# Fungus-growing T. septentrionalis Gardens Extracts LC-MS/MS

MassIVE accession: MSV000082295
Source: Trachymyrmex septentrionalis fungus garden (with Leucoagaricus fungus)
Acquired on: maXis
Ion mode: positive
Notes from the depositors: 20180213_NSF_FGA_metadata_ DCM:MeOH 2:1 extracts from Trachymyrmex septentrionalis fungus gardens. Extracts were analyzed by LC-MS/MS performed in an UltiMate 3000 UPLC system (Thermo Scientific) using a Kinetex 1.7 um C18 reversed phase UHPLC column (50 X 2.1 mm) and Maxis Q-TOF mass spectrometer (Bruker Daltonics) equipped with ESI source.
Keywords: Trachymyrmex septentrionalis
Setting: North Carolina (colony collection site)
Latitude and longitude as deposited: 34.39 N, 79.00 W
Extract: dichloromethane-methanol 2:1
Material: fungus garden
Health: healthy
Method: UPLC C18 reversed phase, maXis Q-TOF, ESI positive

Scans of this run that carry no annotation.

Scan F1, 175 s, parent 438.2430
| m/z | rel. int. |
|---|---|
| 141.0332 | 47 |
| 198.9947 | 51 |
| 209.0690 | 94 |
| 213.0979 | 31 |
| 234.0235 | 54 |
| 235.0816 | 61 |
| 254.1476 | 67 |
| 261.9877 | 61 |
| 303.1130 | 76 |
| 304.1059 | 61 |
| 305.0164 | 91 |
| 313.0706 | 59 |
| 319.0669 | 100 |
| 327.1748 | 43 |
| 328.9647 | 58 |
| 331.2397 | 36 |
| 337.9511 | 41 |
| 341.2260 | 60 |
| 371.1805 | 70 |
| 390.1555 | 64 |

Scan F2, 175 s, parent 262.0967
| m/z | rel. int. |
|---|---|
| 130.0594 | 11 |
| 145.0629 | 10 |
| 206.0870 | 9 |
| 216.0737 | 5 |
| 217.0797 | 56 |
| 218.0372 | 5 |
| 218.0806 | 7 |
| 219.0827 | 21 |
| 219.1141 | 7 |
| 235.0806 | 6 |
| 244.1078 | 5 |
| 248.0938 | 7 |
| 262.0987 | 100 |

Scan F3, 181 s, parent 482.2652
| m/z | rel. int. |
|---|---|
| 151.0845 | 16 |
| 170.0661 | 18 |
| 202.0049 | 13 |
| 212.0827 | 21 |
| 217.1603 | 13 |
| 229.1469 | 15 |
| 240.0924 | 15 |
| 251.1083 | 17 |
| 279.0276 | 16 |
| 323.2560 | 14 |
| 334.0256 | 9 |
| 338.7933 | 10 |
| 351.0958 | 14 |
| 435.1548 | 12 |
| 459.1552 | 8 |
| 482.2621 | 100 |

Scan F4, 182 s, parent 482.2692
| m/z | rel. int. |
|---|---|
| 187.0300 | 96 |
| 203.0578 | 42 |
| 232.2220 | 76 |
| 284.9528 | 69 |
| 285.8988 | 72 |
| 291.1237 | 49 |
| 292.8712 | 76 |
| 295.1498 | 80 |
| 332.0183 | 61 |
| 339.9742 | 82 |
| 355.9371 | 82 |
| 360.8269 | 100 |
| 369.1749 | 71 |
| 381.1582 | 67 |
| 386.1248 | 44 |
| 403.0171 | 78 |
| 415.0778 | 41 |
| 431.0910 | 66 |
| 438.1938 | 84 |

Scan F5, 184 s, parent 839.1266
| m/z | rel. int. |
|---|---|
| 218.1161 | 100 |
| 221.0221 | 11 |
| 221.1207 | 9 |
| 222.8841 | 8 |
| 286.1072 | 9 |
| 286.8331 | 6 |
| 301.9774 | 12 |
| 337.0701 | 8 |
| 377.1545 | 11 |
| 384.0571 | 12 |
| 411.7335 | 6 |
| 419.1956 | 10 |
| 423.1725 | 8 |
| 467.3799 | 10 |
| 469.1382 | 9 |
| 510.0045 | 9 |
| 547.0148 | 8 |
| 586.2637 | 9 |
| 600.7772 | 8 |
| 622.0386 | 8 |
| 632.1717 | 7 |
| 636.1556 | 7 |
| 645.0021 | 8 |
| 651.6978 | 7 |
| 678.5919 | 7 |
| 693.9513 | 7 |
| 694.9363 | 8 |
| 707.0392 | 8 |

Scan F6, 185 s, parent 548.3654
| m/z | rel. int. |
|---|---|
| 133.0828 | 100 |
| 171.1526 | 10 |
| 175.0910 | 21 |
| 177.1141 | 50 |
| 220.9651 | 13 |
| 221.1359 | 33 |
| 242.9720 | 12 |
| 265.1704 | 25 |
| 266.0032 | 11 |
| 267.0522 | 17 |
| 268.1769 | 9 |
| 281.0817 | 10 |
| 289.0733 | 13 |
| 303.3260 | 10 |
| 304.9904 | 14 |
| 306.0943 | 10 |
| 307.1174 | 11 |
| 326.1080 | 20 |
| 359.9281 | 17 |
| 386.1609 | 12 |
| 412.8795 | 10 |
| 445.2228 | 11 |
| 494.0059 | 11 |
| 503.3012 | 43 |
| 504.3008 | 33 |
| 513.2280 | 11 |
| 533.2104 | 11 |
| 548.3589 | 56 |

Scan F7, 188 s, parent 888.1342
| m/z | rel. int. |
|---|---|
| 120.0842 | 9 |
| 160.0682 | 11 |
| 265.1813 | 14 |
| 267.1157 | 66 |
| 268.1203 | 8 |
| 269.0925 | 12 |
| 303.0846 | 8 |
| 338.4135 | 9 |
| 359.1414 | 10 |
| 369.0154 | 7 |
| 447.4937 | 11 |
| 499.0208 | 10 |
| 544.7371 | 12 |
| 561.0826 | 9 |
| 595.0612 | 11 |
| 602.0283 | 7 |
| 609.6931 | 7 |
| 622.0367 | 10 |
| 644.0117 | 100 |
| 645.0119 | 12 |
| 645.9926 | 7 |
| 686.7634 | 9 |
| 688.7416 | 7 |
| 693.9881 | 7 |
| 719.8499 | 7 |
| 748.7988 | 8 |
| 835.0700 | 7 |
| 885.3024 | 7 |

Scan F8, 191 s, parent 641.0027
| m/z | rel. int. |
|---|---|
| 120.9822 | 13 |
| 195.1089 | 8 |
| 246.1350 | 10 |
| 253.1338 | 10 |
| 270.9846 | 14 |
| 281.0926 | 7 |
| 294.0004 | 9 |
| 297.0231 | 9 |
| 332.9921 | 9 |
| 350.9695 | 12 |
| 356.2089 | 7 |
| 359.1163 | 7 |
| 422.9122 | 10 |
| 494.9782 | 10 |
| 540.0269 | 9 |
| 540.9839 | 7 |
| 541.0257 | 9 |
| 569.3180 | 9 |
| 581.9825 | 12 |
| 583.0291 | 8 |
| 599.1927 | 9 |
| 600.0083 | 8 |
| 602.0217 | 100 |
| 603.0283 | 18 |
| 603.0675 | 21 |
| 617.9323 | 7 |
| 623.0341 | 8 |
| 640.9980 | 30 |

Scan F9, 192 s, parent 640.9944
| m/z | rel. int. |
|---|---|
| 121.0283 | 11 |
| 130.0402 | 11 |
| 302.0857 | 12 |
| 316.1660 | 8 |
| 327.2521 | 9 |
| 328.9418 | 9 |
| 346.8702 | 13 |
| 348.9738 | 13 |
| 350.0638 | 11 |
| 396.9555 | 9 |
| 475.3142 | 8 |
| 477.9845 | 20 |
| 478.0270 | 9 |
| 491.3138 | 10 |
| 498.9815 | 7 |
| 509.9750 | 7 |
| 539.9644 | 10 |
| 540.8925 | 7 |
| 542.0526 | 8 |
| 554.1431 | 8 |
| 581.9647 | 7 |
| 582.0248 | 9 |
| 585.0378 | 8 |
| 601.9562 | 18 |
| 602.0256 | 100 |
| 602.1307 | 28 |
| 622.0335 | 7 |
| 638.0031 | 12 |

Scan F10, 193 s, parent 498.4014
| m/z | rel. int. |
|---|---|
| 100.1143 | 18 |
| 101.1200 | 5 |
| 111.0397 | 4 |
| 111.0705 | 4 |
| 147.0594 | 4 |
| 147.1171 | 4 |
| 182.1535 | 7 |
| 209.1657 | 59 |
| 210.1520 | 61 |
| 211.1570 | 10 |
| 226.1858 | 16 |
| 227.1841 | 7 |
| 228.1554 | 10 |
| 246.1435 | 5 |
| 309.2768 | 4 |
| 326.2432 | 5 |
| 326.2762 | 14 |
| 336.2186 | 13 |
| 336.2509 | 10 |
| 338.3008 | 4 |
| 417.3446 | 6 |
| 435.3264 | 54 |
| 436.3429 | 22 |
| 437.3451 | 5 |
| 453.3387 | 100 |
| 454.3389 | 30 |
| 455.3226 | 5 |
| 455.3728 | 5 |

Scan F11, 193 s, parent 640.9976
| m/z | rel. int. |
|---|---|
| 110.9855 | 12 |
| 167.0412 | 7 |
| 185.9735 | 7 |
| 202.9885 | 7 |
| 217.1346 | 8 |
| 261.9574 | 6 |
| 264.0564 | 7 |
| 295.0288 | 8 |
| 319.0395 | 10 |
| 373.9376 | 7 |
| 451.8945 | 6 |
| 453.9966 | 9 |
| 468.4145 | 8 |
| 474.7454 | 6 |
| 518.0059 | 6 |
| 538.0260 | 7 |
| 542.0576 | 6 |
| 562.0226 | 6 |
| 581.9632 | 7 |
| 582.0377 | 11 |
| 600.3642 | 9 |
| 601.9351 | 8 |
| 602.0239 | 100 |
| 602.9393 | 6 |
| 603.0359 | 14 |
| 617.9724 | 8 |
| 619.9912 | 6 |
| 638.0126 | 13 |

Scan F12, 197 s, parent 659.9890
| m/z | rel. int. |
|---|---|
| 228.9671 | 8 |
| 247.0160 | 9 |
| 266.9275 | 7 |
| 347.2008 | 8 |
| 350.0681 | 8 |
| 358.9346 | 12 |
| 362.8947 | 11 |
| 401.2168 | 9 |
| 440.1227 | 11 |
| 455.9863 | 10 |
| 481.2261 | 11 |
| 488.9597 | 7 |
| 507.9468 | 8 |
| 517.9961 | 11 |
| 519.1325 | 7 |
| 538.8010 | 8 |
| 539.9967 | 8 |
| 552.1957 | 10 |
| 554.1617 | 12 |
| 581.9592 | 9 |
| 585.1169 | 8 |
| 602.0236 | 27 |
| 603.0029 | 11 |
| 622.0164 | 12 |
| 657.2445 | 9 |
| 657.3635 | 100 |
| 658.3289 | 20 |
| 658.3692 | 21 |

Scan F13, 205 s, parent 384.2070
| m/z | rel. int. |
|---|---|
| 113.0481 | 32 |
| 133.0851 | 48 |
| 144.0726 | 43 |
| 174.0884 | 37 |
| 175.0423 | 52 |
| 177.1120 | 100 |
| 178.1113 | 33 |
| 178.1482 | 33 |
| 203.0845 | 26 |
| 203.1097 | 31 |
| 218.0964 | 42 |
| 227.9706 | 30 |
| 247.9598 | 29 |
| 269.0529 | 29 |
| 277.1033 | 29 |
| 303.1853 | 32 |
| 319.9199 | 31 |
| 321.1278 | 31 |
| 327.9695 | 26 |
| 338.1678 | 30 |
| 349.1525 | 39 |
| 381.1832 | 31 |
| 381.2357 | 46 |
| 381.6788 | 42 |
| 381.7067 | 64 |
| 381.7519 | 48 |
| 382.2175 | 46 |

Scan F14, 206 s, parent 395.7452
| m/z | rel. int. |
|---|---|
| 124.1469 | 54 |
| 132.0372 | 78 |
| 148.9050 | 82 |
| 197.0037 | 58 |
| 205.1118 | 63 |
| 221.2004 | 27 |
| 226.0983 | 60 |
| 230.9693 | 77 |
| 232.9820 | 61 |
| 249.0428 | 73 |
| 250.1423 | 100 |
| 255.1075 | 71 |
| 263.0210 | 49 |
| 308.9315 | 57 |
| 311.0082 | 32 |
| 313.2307 | 47 |
| 325.1588 | 42 |
| 335.1241 | 50 |
| 337.1241 | 57 |
| 340.4165 | 29 |
| 340.9179 | 40 |
| 347.0853 | 64 |
| 372.9936 | 39 |
| 380.0115 | 73 |
| 394.2249 | 49 |

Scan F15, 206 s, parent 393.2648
| m/z | rel. int. |
|---|---|
| 131.0728 | 62 |
| 140.0450 | 46 |
| 147.0097 | 68 |
| 149.0140 | 74 |
| 163.0293 | 48 |
| 193.0574 | 58 |
| 202.0198 | 75 |
| 226.1480 | 95 |
| 240.0969 | 57 |
| 247.0389 | 62 |
| 255.0892 | 51 |
| 259.9819 | 100 |
| 285.2093 | 50 |
| 307.1610 | 50 |
| 313.0414 | 62 |
| 320.0241 | 69 |
| 327.9188 | 54 |
| 329.6530 | 77 |
| 355.9724 | 48 |
| 362.6905 | 63 |
| 375.0679 | 60 |

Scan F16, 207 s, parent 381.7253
| m/z | rel. int. |
|---|---|
| 116.0613 | 96 |
| 133.0864 | 89 |
| 144.0434 | 50 |
| 177.1055 | 58 |
| 178.1154 | 61 |
| 189.0515 | 48 |
| 193.0907 | 68 |
| 223.1612 | 100 |
| 226.2074 | 63 |
| 231.0074 | 68 |
| 247.0777 | 72 |
| 247.2387 | 50 |
| 251.0793 | 44 |
| 274.9861 | 51 |
| 277.0003 | 89 |
| 293.1846 | 85 |
| 325.0531 | 68 |
| 331.1833 | 61 |
| 347.1194 | 62 |
| 359.1705 | 65 |

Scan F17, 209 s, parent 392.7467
| m/z | rel. int. |
|---|---|
| 107.0761 | 16 |
| 112.1009 | 19 |
| 124.0767 | 20 |
| 133.0773 | 100 |
| 134.0853 | 15 |
| 149.0226 | 16 |
| 164.0544 | 15 |
| 177.1099 | 18 |
| 177.1314 | 41 |
| 178.1269 | 22 |
| 208.1078 | 19 |
| 219.1003 | 15 |
| 221.1304 | 39 |
| 283.1673 | 15 |
| 283.9511 | 16 |
| 287.1440 | 17 |
| 290.9291 | 20 |
| 290.9673 | 15 |
| 296.3229 | 16 |
| 308.9934 | 18 |
| 318.0197 | 15 |

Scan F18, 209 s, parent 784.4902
| m/z | rel. int. |
|---|---|
| 115.0695 | 7 |
| 133.0806 | 100 |
| 134.0857 | 7 |
| 157.0649 | 7 |
| 161.1099 | 8 |
| 175.0978 | 27 |
| 177.0523 | 8 |
| 177.1155 | 31 |
| 178.0720 | 7 |
| 179.1052 | 13 |
| 215.1287 | 7 |
| 219.1169 | 9 |
| 220.1086 | 8 |
| 221.1358 | 24 |
| 265.1729 | 11 |
| 307.1654 | 8 |
| 353.2299 | 9 |
| 354.2309 | 7 |
| 376.1734 | 7 |
| 397.2350 | 16 |
| 441.2843 | 7 |
| 473.0699 | 8 |
| 542.3493 | 7 |
| 556.1516 | 7 |
| 635.3880 | 7 |
| 767.4304 | 22 |
| 767.4787 | 27 |
| 768.5242 | 13 |

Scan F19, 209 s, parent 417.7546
| m/z | rel. int. |
|---|---|
| 133.0873 | 48 |
| 140.0762 | 70 |
| 145.0729 | 67 |
| 158.0082 | 84 |
| 169.0712 | 75 |
| 179.0700 | 70 |
| 183.0453 | 70 |
| 200.9269 | 63 |
| 205.0724 | 70 |
| 207.0553 | 100 |
| 207.1722 | 62 |
| 208.0919 | 64 |
| 210.0768 | 72 |
| 246.0591 | 57 |
| 249.0818 | 45 |
| 249.1097 | 83 |
| 250.0957 | 72 |
| 257.0762 | 77 |
| 263.0906 | 70 |
| 271.0009 | 43 |
| 272.0974 | 59 |
| 290.9552 | 82 |
| 299.9951 | 50 |
| 362.1909 | 73 |
| 392.1711 | 64 |
| 401.1440 | 72 |
| 401.1737 | 41 |

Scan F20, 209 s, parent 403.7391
| m/z | rel. int. |
|---|---|
| 97.0599 | 30 |
| 105.0750 | 27 |
| 111.0798 | 29 |
| 115.0773 | 45 |
| 130.0540 | 28 |
| 133.0841 | 100 |
| 135.0861 | 40 |
| 177.1117 | 47 |
| 177.1373 | 40 |
| 178.0876 | 33 |
| 180.9710 | 32 |
| 221.1525 | 26 |
| 222.1018 | 31 |
| 236.9291 | 27 |
| 240.0918 | 59 |
| 249.1247 | 24 |
| 262.1053 | 35 |
| 271.1306 | 29 |
| 333.8934 | 28 |
| 375.0240 | 25 |
| 381.2197 | 51 |
| 381.7069 | 33 |
| 403.7429 | 44 |

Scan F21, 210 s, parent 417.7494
| m/z | rel. int. |
|---|---|
| 152.8795 | 59 |
| 212.8393 | 46 |
| 221.1105 | 55 |
| 233.1393 | 63 |
| 239.0968 | 100 |
| 243.1484 | 54 |
| 262.0609 | 56 |
| 282.9269 | 58 |
| 314.2392 | 50 |
| 318.1536 | 52 |
| 331.1814 | 95 |
| 336.0828 | 76 |
| 339.1516 | 76 |
| 339.8611 | 52 |
| 351.1075 | 23 |
| 372.0003 | 75 |
| 382.1128 | 29 |

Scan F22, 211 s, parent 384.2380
| m/z | rel. int. |
|---|---|
| 156.1336 | 39 |
| 156.1693 | 3 |
| 157.1295 | 3 |
| 157.1576 | 4 |
| 177.0957 | 3 |
| 178.0944 | 10 |
| 178.1165 | 30 |
| 178.1359 | 8 |
| 183.1463 | 51 |
| 183.1955 | 3 |
| 184.1525 | 9 |
| 200.1784 | 4 |
| 201.1508 | 3 |
| 202.1253 | 3 |
| 203.1073 | 4 |
| 205.1247 | 100 |
| 222.9082 | 4 |
| 234.0392 | 5 |
| 280.1213 | 3 |
| 288.9987 | 3 |
| 300.0428 | 3 |
| 312.0113 | 3 |
| 312.9454 | 3 |
| 346.0992 | 4 |
| 359.1602 | 3 |
| 365.2215 | 3 |
| 367.1909 | 3 |
| 376.2129 | 4 |

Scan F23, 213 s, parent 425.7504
| m/z | rel. int. |
|---|---|
| 131.0692 | 23 |
| 133.0824 | 100 |
| 177.1029 | 25 |
| 177.1118 | 34 |
| 178.1174 | 20 |
| 188.1170 | 29 |
| 192.9316 | 19 |
| 198.7757 | 20 |
| 212.0475 | 23 |
| 261.1177 | 18 |
| 276.0978 | 20 |
| 277.1031 | 18 |
| 286.9945 | 18 |
| 288.0942 | 26 |
| 302.8757 | 20 |
| 305.1488 | 26 |
| 315.1619 | 23 |
| 331.2887 | 21 |
| 332.1753 | 31 |
| 338.1946 | 19 |
| 359.1747 | 21 |
| 383.7471 | 28 |
| 403.7066 | 28 |

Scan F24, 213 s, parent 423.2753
| m/z | rel. int. |
|---|---|
| 133.0777 | 100 |
| 157.0825 | 64 |
| 168.1500 | 86 |
| 172.8890 | 53 |
| 192.9459 | 69 |
| 196.1152 | 82 |
| 199.1240 | 74 |
| 207.0658 | 51 |
| 221.1336 | 56 |
| 238.1352 | 51 |
| 260.1318 | 46 |
| 278.1668 | 49 |
| 285.0653 | 41 |
| 288.0862 | 80 |
| 295.1951 | 69 |
| 313.2223 | 46 |
| 325.1071 | 41 |
| 332.2352 | 56 |
| 332.9790 | 46 |
| 359.2501 | 69 |
| 361.1370 | 53 |
| 379.0497 | 54 |
| 381.1948 | 50 |
| 381.2139 | 54 |
| 395.0332 | 97 |
| 403.2147 | 59 |
| 403.2521 | 74 |
| 421.1946 | 58 |

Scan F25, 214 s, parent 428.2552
| m/z | rel. int. |
|---|---|
| 102.0621 | 27 |
| 124.0828 | 56 |
| 131.0492 | 33 |
| 133.0798 | 100 |
| 134.0796 | 32 |
| 139.9998 | 31 |
| 141.9985 | 37 |
| 146.0998 | 42 |
| 154.9447 | 18 |
| 170.8553 | 34 |
| 175.0912 | 19 |
| 177.1102 | 99 |
| 178.0987 | 21 |
| 179.1249 | 20 |
| 196.0735 | 35 |
| 234.8587 | 18 |
| 236.9504 | 19 |
| 240.1705 | 26 |
| 266.1838 | 23 |
| 338.1544 | 28 |
| 338.9797 | 22 |
| 342.8863 | 20 |
| 346.0064 | 21 |
| 403.2372 | 26 |
| 406.1345 | 20 |
| 425.2100 | 35 |
| 426.0598 | 21 |
| 426.1490 | 18 |

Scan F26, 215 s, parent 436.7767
| m/z | rel. int. |
|---|---|
| 102.0719 | 14 |
| 110.0722 | 11 |
| 113.0581 | 13 |
| 115.0730 | 16 |
| 120.0739 | 10 |
| 124.0798 | 15 |
| 131.0685 | 10 |
| 131.0856 | 15 |
| 133.0820 | 100 |
| 171.1023 | 8 |
| 175.1056 | 9 |
| 177.1122 | 44 |
| 178.1209 | 13 |
| 179.1231 | 10 |
| 183.1414 | 10 |
| 199.0884 | 11 |
| 221.1354 | 14 |
| 271.2279 | 8 |
| 287.1084 | 12 |
| 307.1892 | 9 |
| 326.2156 | 9 |
| 331.1530 | 9 |
| 334.0733 | 10 |
| 337.0109 | 9 |
| 339.8795 | 9 |
| 349.2023 | 10 |
| 419.2514 | 8 |
| 435.2217 | 12 |

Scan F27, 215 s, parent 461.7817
| m/z | rel. int. |
|---|---|
| 133.0833 | 100 |
| 144.0939 | 28 |
| 177.1146 | 38 |
| 214.9062 | 26 |
| 216.0978 | 32 |
| 257.1291 | 39 |
| 309.1886 | 30 |
| 327.1182 | 27 |
| 335.0809 | 20 |
| 367.0057 | 28 |
| 372.9794 | 20 |
| 375.1552 | 20 |
| 379.2129 | 14 |
| 393.1826 | 48 |
| 398.8676 | 23 |
| 429.1891 | 35 |
| 430.2764 | 16 |
| 443.0433 | 32 |
| 446.1793 | 22 |

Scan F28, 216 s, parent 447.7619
| m/z | rel. int. |
|---|---|
| 111.0689 | 33 |
| 133.0518 | 17 |
| 133.0825 | 100 |
| 177.1118 | 66 |
| 178.1203 | 20 |
| 189.0388 | 31 |
| 193.0689 | 23 |
| 199.0812 | 23 |
| 205.1655 | 19 |
| 221.1424 | 61 |
| 224.0882 | 19 |
| 240.1178 | 40 |
| 255.0865 | 19 |
| 260.1152 | 18 |
| 262.0951 | 17 |
| 263.1306 | 26 |
| 270.0350 | 29 |
| 285.1561 | 42 |
| 298.0327 | 24 |
| 302.9932 | 34 |
| 306.2051 | 30 |
| 306.7547 | 18 |
| 322.9579 | 19 |
| 328.1671 | 23 |
| 385.9145 | 21 |
| 401.1248 | 21 |
| 425.2269 | 32 |
| 425.7305 | 19 |

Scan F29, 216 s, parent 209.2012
| m/z | rel. int. |
|---|---|
| 98.0566 | 10 |
| 105.0305 | 7 |
| 127.1002 | 7 |
| 127.1234 | 17 |
| 128.1232 | 10 |
| 129.1229 | 10 |
| 132.0545 | 6 |
| 166.1189 | 6 |
| 176.9677 | 6 |
| 209.2001 | 100 |

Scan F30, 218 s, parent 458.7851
| m/z | rel. int. |
|---|---|
| 102.0657 | 31 |
| 111.0730 | 17 |
| 118.0930 | 11 |
| 131.0674 | 25 |
| 133.0845 | 100 |
| 165.1041 | 13 |
| 168.0630 | 10 |
| 177.1102 | 59 |
| 178.1127 | 9 |
| 188.1033 | 11 |
| 194.1096 | 11 |
| 199.0892 | 12 |
| 201.9916 | 19 |
| 215.1037 | 12 |
| 219.1088 | 12 |
| 223.0829 | 12 |
| 241.1457 | 12 |
| 259.0497 | 9 |
| 275.0797 | 16 |
| 279.0309 | 11 |
| 284.1768 | 10 |
| 288.9840 | 11 |
| 326.9980 | 11 |
| 339.2073 | 12 |
| 347.1709 | 14 |
| 375.2063 | 15 |
| 433.8673 | 12 |
| 456.2520 | 12 |

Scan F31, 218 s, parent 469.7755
| m/z | rel. int. |
|---|---|
| 99.9861 | 19 |
| 118.0902 | 19 |
| 131.0690 | 21 |
| 133.0854 | 100 |
| 134.0948 | 24 |
| 144.0749 | 34 |
| 173.1263 | 24 |
| 177.1073 | 55 |
| 179.1193 | 20 |
| 223.9368 | 19 |
| 249.1191 | 25 |
| 265.1513 | 16 |
| 276.1167 | 19 |
| 277.0939 | 18 |
| 292.1150 | 15 |
| 312.1555 | 22 |
| 375.2002 | 21 |
| 391.1826 | 22 |
| 392.1888 | 20 |
| 419.2298 | 19 |
| 427.0415 | 18 |
| 447.2148 | 20 |

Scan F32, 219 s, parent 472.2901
| m/z | rel. int. |
|---|---|
| 102.0659 | 53 |
| 124.0806 | 9 |
| 131.0672 | 8 |
| 133.0851 | 100 |
| 134.0895 | 23 |
| 135.0827 | 7 |
| 142.0924 | 10 |
| 146.0904 | 10 |
| 155.1096 | 8 |
| 171.9768 | 7 |
| 175.0907 | 14 |
| 177.1121 | 47 |
| 182.9880 | 8 |
| 195.1104 | 7 |
| 199.1093 | 10 |
| 207.1227 | 7 |
| 221.1245 | 14 |
| 239.1466 | 7 |
| 267.0845 | 7 |
| 283.1683 | 11 |
| 339.2210 | 7 |
| 381.7084 | 7 |
| 393.9852 | 7 |
| 421.1737 | 8 |
| 435.1950 | 8 |
| 447.1362 | 7 |
| 469.2340 | 14 |
| 469.7421 | 9 |

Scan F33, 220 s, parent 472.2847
| m/z | rel. int. |
|---|---|
| 102.0660 | 37 |
| 112.0212 | 6 |
| 115.0783 | 7 |
| 124.0793 | 33 |
| 131.0731 | 12 |
| 133.0836 | 100 |
| 133.1273 | 7 |
| 134.0849 | 7 |
| 144.0359 | 6 |
| 155.1000 | 8 |
| 155.1298 | 6 |
| 177.1130 | 23 |
| 189.9598 | 8 |
| 192.1274 | 6 |
| 218.1454 | 9 |
| 232.9295 | 7 |
| 239.1465 | 10 |
| 250.0022 | 6 |
| 277.0980 | 6 |
| 280.1076 | 6 |
| 306.8566 | 7 |
| 323.1285 | 6 |
| 331.2103 | 6 |
| 358.1735 | 8 |
| 374.9776 | 6 |
| 430.0520 | 6 |
| 469.2339 | 11 |
| 469.7504 | 9 |

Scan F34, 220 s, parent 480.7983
| m/z | rel. int. |
|---|---|
| 102.0692 | 11 |
| 131.0658 | 10 |
| 133.0857 | 100 |
| 133.1105 | 7 |
| 134.0884 | 10 |
| 144.0758 | 26 |
| 155.1009 | 14 |
| 175.0990 | 7 |
| 177.1106 | 50 |
| 178.1128 | 7 |
| 179.0852 | 9 |
| 218.1334 | 7 |
| 221.1431 | 19 |
| 239.1436 | 13 |
| 243.1202 | 7 |
| 259.0364 | 11 |
| 265.1586 | 8 |
| 287.0884 | 7 |
| 303.1351 | 8 |
| 329.1312 | 13 |
| 331.1798 | 5 |
| 375.2140 | 6 |
| 393.0145 | 6 |
| 393.2106 | 6 |
| 416.2549 | 6 |
| 418.0839 | 7 |
| 421.9904 | 6 |
| 446.0011 | 8 |

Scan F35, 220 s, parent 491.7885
| m/z | rel. int. |
|---|---|
| 102.0665 | 22 |
| 124.0840 | 10 |
| 133.0853 | 100 |
| 144.0959 | 10 |
| 155.0986 | 12 |
| 175.1027 | 8 |
| 177.1125 | 70 |
| 178.1187 | 14 |
| 188.0978 | 11 |
| 193.1242 | 9 |
| 210.1326 | 9 |
| 221.1402 | 35 |
| 227.1411 | 11 |
| 259.0824 | 8 |
| 261.1685 | 9 |
| 284.1403 | 16 |
| 287.1525 | 11 |
| 306.1486 | 10 |
| 349.1785 | 9 |
| 419.2187 | 11 |
| 419.2478 | 9 |
| 422.6517 | 9 |
| 435.2221 | 12 |

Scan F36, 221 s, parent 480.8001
| m/z | rel. int. |
|---|---|
| 124.0814 | 13 |
| 124.1018 | 11 |
| 131.0721 | 9 |
| 133.0521 | 7 |
| 133.0853 | 100 |
| 133.1381 | 10 |
| 141.1470 | 11 |
| 144.0731 | 12 |
| 155.0981 | 13 |
| 174.0811 | 10 |
| 177.1137 | 7 |
| 180.0689 | 9 |
| 221.1392 | 13 |
| 228.9763 | 7 |
| 229.1008 | 9 |
| 239.1268 | 13 |
| 274.9341 | 10 |
| 283.1775 | 11 |
| 290.0995 | 9 |
| 294.1308 | 11 |
| 311.0511 | 7 |
| 338.1169 | 8 |
| 347.1532 | 9 |
| 400.9931 | 9 |
| 402.0356 | 7 |
| 435.3144 | 12 |
| 439.1472 | 8 |
| 458.7297 | 10 |

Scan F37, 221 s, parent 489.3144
| m/z | rel. int. |
|---|---|
| 113.0313 | 30 |
| 133.0833 | 100 |
| 146.0924 | 31 |
| 153.0078 | 23 |
| 159.0892 | 20 |
| 161.1131 | 26 |
| 166.0841 | 22 |
| 175.0959 | 18 |
| 177.0761 | 20 |
| 177.1133 | 60 |
| 196.0544 | 33 |
| 202.0982 | 21 |
| 227.1796 | 22 |
| 240.1155 | 25 |
| 243.1165 | 19 |
| 243.1380 | 24 |
| 265.1307 | 19 |
| 284.1552 | 20 |
| 287.1612 | 21 |
| 320.0873 | 22 |
| 321.9618 | 22 |
| 353.2077 | 25 |
| 366.8639 | 29 |
| 388.7435 | 23 |
| 405.9661 | 24 |
| 419.2406 | 32 |
| 424.1365 | 30 |
| 447.2167 | 27 |

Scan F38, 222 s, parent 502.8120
| m/z | rel. int. |
|---|---|
| 102.0685 | 19 |
| 112.0814 | 7 |
| 113.0672 | 8 |
| 115.0740 | 9 |
| 131.0663 | 5 |
| 133.0841 | 100 |
| 134.0825 | 8 |
| 144.0698 | 7 |
| 151.0371 | 6 |
| 155.0872 | 5 |
| 155.1075 | 8 |
| 157.0890 | 10 |
| 160.0939 | 5 |
| 166.0941 | 5 |
| 175.0864 | 9 |
| 177.1121 | 51 |
| 199.0870 | 10 |
| 199.1331 | 5 |
| 215.0669 | 7 |
| 216.0771 | 5 |
| 221.1370 | 17 |
| 263.1383 | 5 |
| 310.1920 | 8 |
| 331.1906 | 5 |
| 345.1992 | 7 |
| 347.4150 | 5 |
| 447.1472 | 8 |
| 479.1683 | 6 |

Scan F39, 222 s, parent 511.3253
| m/z | rel. int. |
|---|---|
| 102.0701 | 15 |
| 133.0860 | 100 |
| 139.0509 | 6 |
| 144.0725 | 20 |
| 146.0910 | 14 |
| 166.0940 | 6 |
| 168.1237 | 8 |
| 175.0959 | 8 |
| 177.1114 | 83 |
| 178.1212 | 13 |
| 188.1000 | 6 |
| 210.1103 | 9 |
| 221.1293 | 12 |
| 239.1489 | 7 |
| 240.1103 | 9 |
| 243.1363 | 7 |
| 252.0490 | 6 |
| 262.1074 | 6 |
| 265.1619 | 10 |
| 276.0748 | 7 |
| 277.0860 | 5 |
| 284.1277 | 7 |
| 349.1775 | 7 |
| 350.1738 | 5 |
| 375.1939 | 6 |
| 435.2366 | 7 |
| 481.2527 | 11 |
| 492.2674 | 7 |

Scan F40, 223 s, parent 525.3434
| m/z | rel. int. |
|---|---|
| 133.0869 | 96 |
| 135.0913 | 66 |
| 175.9660 | 51 |
| 177.1166 | 67 |
| 196.0634 | 37 |
| 221.1369 | 95 |
| 221.1632 | 74 |
| 226.1111 | 80 |
| 233.0754 | 40 |
| 239.1137 | 64 |
| 241.1057 | 100 |
| 245.0048 | 51 |
| 258.8685 | 76 |
| 265.1855 | 49 |
| 296.2005 | 44 |
| 320.8966 | 35 |
| 326.9566 | 48 |
| 333.1958 | 58 |
| 354.0940 | 34 |
| 355.1448 | 72 |
| 413.2343 | 31 |
| 479.2715 | 47 |
| 480.2307 | 39 |
| 493.2870 | 42 |
| 494.2754 | 54 |
| 502.2759 | 38 |
| 523.3179 | 38 |
| 523.7726 | 67 |

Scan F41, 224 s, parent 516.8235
| m/z | rel. int. |
|---|---|
| 102.0673 | 31 |
| 107.0493 | 4 |
| 111.0714 | 6 |
| 117.0855 | 19 |
| 118.0853 | 4 |
| 124.0819 | 14 |
| 133.0861 | 100 |
| 134.0970 | 6 |
| 135.1033 | 5 |
| 144.0766 | 12 |
| 155.1031 | 12 |
| 157.0718 | 4 |
| 164.1001 | 5 |
| 177.1096 | 37 |
| 179.1064 | 4 |
| 183.1101 | 5 |
| 195.1217 | 6 |
| 207.1050 | 4 |
| 219.1064 | 4 |
| 223.1490 | 4 |
| 253.1298 | 4 |
| 356.8810 | 5 |
| 378.8562 | 4 |
| 416.4232 | 6 |
| 425.1730 | 4 |
| 436.2194 | 4 |
| 491.3087 | 5 |
| 514.2832 | 5 |

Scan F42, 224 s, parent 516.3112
| m/z | rel. int. |
|---|---|
| 99.0373 | 3 |
| 102.0690 | 28 |
| 107.0647 | 3 |
| 113.0583 | 4 |
| 115.0789 | 5 |
| 118.0873 | 4 |
| 124.0807 | 16 |
| 131.0687 | 9 |
| 132.0692 | 4 |
| 133.0843 | 100 |
| 134.0879 | 11 |
| 142.0867 | 4 |
| 146.0903 | 7 |
| 155.0988 | 4 |
| 157.0749 | 3 |
| 159.1057 | 4 |
| 177.1137 | 40 |
| 178.1182 | 7 |
| 179.1103 | 4 |
| 219.1191 | 4 |
| 221.1413 | 6 |
| 239.1598 | 3 |
| 310.2057 | 4 |
| 349.1855 | 3 |
| 387.0999 | 4 |
| 469.2480 | 3 |
| 513.7944 | 7 |
| 514.7797 | 3 |

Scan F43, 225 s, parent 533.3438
| m/z | rel. int. |
|---|---|
| 102.0748 | 18 |
| 133.0844 | 100 |
| 144.0716 | 31 |
| 161.1088 | 16 |
| 166.0878 | 26 |
| 168.1147 | 17 |
| 177.1118 | 53 |
| 188.1010 | 11 |
| 208.1116 | 18 |
| 210.1171 | 15 |
| 219.1242 | 11 |
| 221.1324 | 42 |
| 229.1516 | 18 |
| 252.0807 | 11 |
| 254.1405 | 13 |
| 268.1812 | 15 |
| 271.1292 | 11 |
| 326.2047 | 35 |
| 331.1792 | 12 |
| 335.1884 | 12 |
| 372.9720 | 13 |
| 383.0710 | 12 |
| 391.1878 | 18 |
| 419.2466 | 11 |
| 420.0561 | 14 |
| 420.2179 | 15 |
| 479.0784 | 11 |
| 513.2548 | 14 |

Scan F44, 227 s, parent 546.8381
| m/z | rel. int. |
|---|---|
| 131.0721 | 8 |
| 133.0847 | 100 |
| 144.0956 | 5 |
| 166.0881 | 7 |
| 175.1021 | 5 |
| 177.0720 | 8 |
| 177.1104 | 28 |
| 178.1184 | 5 |
| 188.0952 | 4 |
| 195.1051 | 4 |
| 195.1205 | 5 |
| 196.9735 | 6 |
| 206.1376 | 6 |
| 221.1390 | 15 |
| 223.1468 | 6 |
| 229.0305 | 5 |
| 239.1355 | 9 |
| 250.0109 | 7 |
| 309.1894 | 10 |
| 335.0390 | 5 |
| 375.2019 | 5 |
| 395.2158 | 4 |
| 403.0099 | 4 |
| 410.0028 | 7 |
| 419.2076 | 8 |
| 465.2088 | 6 |
| 491.2815 | 5 |
| 503.0920 | 5 |

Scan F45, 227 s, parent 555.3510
| m/z | rel. int. |
|---|---|
| 115.0634 | 10 |
| 124.0732 | 14 |
| 131.0625 | 14 |
| 133.0835 | 60 |
| 134.0862 | 16 |
| 142.0893 | 14 |
| 144.0668 | 16 |
| 155.0944 | 21 |
| 164.0939 | 11 |
| 177.1135 | 100 |
| 200.1119 | 12 |
| 210.1022 | 10 |
| 221.1380 | 24 |
| 223.1471 | 13 |
| 243.1166 | 11 |
| 247.1179 | 13 |
| 265.1606 | 11 |
| 283.1883 | 17 |
| 327.1516 | 14 |
| 349.1756 | 18 |
| 377.9942 | 10 |
| 438.2087 | 12 |
| 472.9295 | 11 |
| 481.2592 | 12 |
| 507.3163 | 10 |
| 508.5784 | 12 |
| 535.7630 | 14 |
| 535.7982 | 14 |

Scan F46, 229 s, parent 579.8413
| m/z | rel. int. |
|---|---|
| 117.0929 | 15 |
| 121.0089 | 8 |
| 122.0587 | 9 |
| 133.0867 | 100 |
| 134.0935 | 9 |
| 135.0983 | 8 |
| 144.0724 | 28 |
| 155.1143 | 10 |
| 162.1087 | 10 |
| 166.0913 | 19 |
| 175.0950 | 14 |
| 177.1110 | 63 |
| 188.0812 | 10 |
| 221.1363 | 18 |
| 222.0809 | 7 |
| 265.1566 | 11 |
| 283.1778 | 26 |
| 327.2026 | 8 |
| 419.1975 | 9 |
| 551.3085 | 10 |
| 579.8336 | 25 |

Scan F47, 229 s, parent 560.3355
| m/z | rel. int. |
|---|---|
| 102.0619 | 56 |
| 124.0788 | 36 |
| 133.0847 | 100 |
| 134.0883 | 18 |
| 136.0878 | 13 |
| 138.0176 | 21 |
| 177.0899 | 20 |
| 177.1150 | 84 |
| 221.1263 | 14 |
| 247.0930 | 13 |
| 327.8349 | 13 |
| 353.9593 | 18 |
| 357.8920 | 16 |
| 376.0174 | 17 |
| 389.9186 | 19 |
| 390.9143 | 23 |
| 395.3869 | 14 |
| 407.9464 | 14 |
| 410.2516 | 15 |
| 410.9276 | 15 |
| 416.2469 | 13 |
| 424.9232 | 16 |
| 445.7859 | 13 |
| 470.1134 | 19 |
| 481.1374 | 19 |
| 513.2829 | 24 |
| 523.2587 | 20 |
| 524.5435 | 17 |

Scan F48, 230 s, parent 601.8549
| m/z | rel. int. |
|---|---|
| 124.0753 | 17 |
| 133.0792 | 100 |
| 133.1044 | 22 |
| 144.0753 | 27 |
| 166.0847 | 27 |
| 177.1056 | 57 |
| 178.1048 | 9 |
| 188.1104 | 36 |
| 199.0909 | 8 |
| 210.1190 | 9 |
| 219.1257 | 10 |
| 221.1433 | 17 |
| 261.1356 | 8 |
| 265.1675 | 15 |
| 265.2375 | 7 |
| 266.1801 | 7 |
| 283.1669 | 9 |
| 287.0956 | 9 |
| 309.2058 | 9 |

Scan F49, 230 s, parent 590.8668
| m/z | rel. int. |
|---|---|
| 113.0595 | 8 |
| 116.0792 | 9 |
| 117.0833 | 9 |
| 124.0716 | 10 |
| 133.0852 | 100 |
| 134.1063 | 8 |
| 155.0873 | 9 |
| 155.1049 | 11 |
| 157.0877 | 8 |
| 166.1026 | 10 |
| 177.1187 | 73 |
| 178.1069 | 15 |
| 179.1267 | 9 |
| 188.0887 | 11 |
| 188.1135 | 16 |
| 221.1291 | 42 |
| 221.1762 | 12 |
| 224.1794 | 10 |
| 243.1379 | 8 |
| 265.1498 | 8 |
| 282.0319 | 9 |
| 283.1903 | 10 |
| 309.1818 | 12 |
| 313.1060 | 8 |
| 370.2103 | 8 |
| 393.1987 | 9 |
| 420.2242 | 9 |
| 560.3172 | 13 |

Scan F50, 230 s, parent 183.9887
| m/z | rel. int. |
|---|---|
| 108.0018 | 18 |
| 122.0055 | 12 |
| 123.0076 | 3 |
| 130.0368 | 4 |
| 135.0160 | 3 |
| 138.9657 | 3 |
| 164.9711 | 3 |
| 165.9767 | 100 |
| 166.9822 | 13 |
| 167.9731 | 8 |
| 183.9921 | 4 |

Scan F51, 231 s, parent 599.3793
| m/z | rel. int. |
|---|---|
| 102.0629 | 11 |
| 111.0731 | 11 |
| 115.0731 | 8 |
| 117.0846 | 20 |
| 124.0751 | 13 |
| 133.0483 | 10 |
| 133.0824 | 100 |
| 144.0766 | 12 |
| 146.0942 | 9 |
| 155.1009 | 13 |
| 166.0864 | 18 |
| 177.1076 | 78 |
| 178.1197 | 14 |
| 188.1055 | 23 |
| 210.1116 | 12 |
| 221.1356 | 22 |
| 232.1200 | 9 |
| 263.1442 | 8 |
| 284.1716 | 10 |
| 331.1762 | 12 |
| 360.0349 | 8 |
| 371.2262 | 14 |
| 375.1971 | 14 |
| 435.2401 | 9 |
| 441.3259 | 10 |
| 474.2813 | 9 |
| 503.3070 | 10 |
| 525.3231 | 8 |
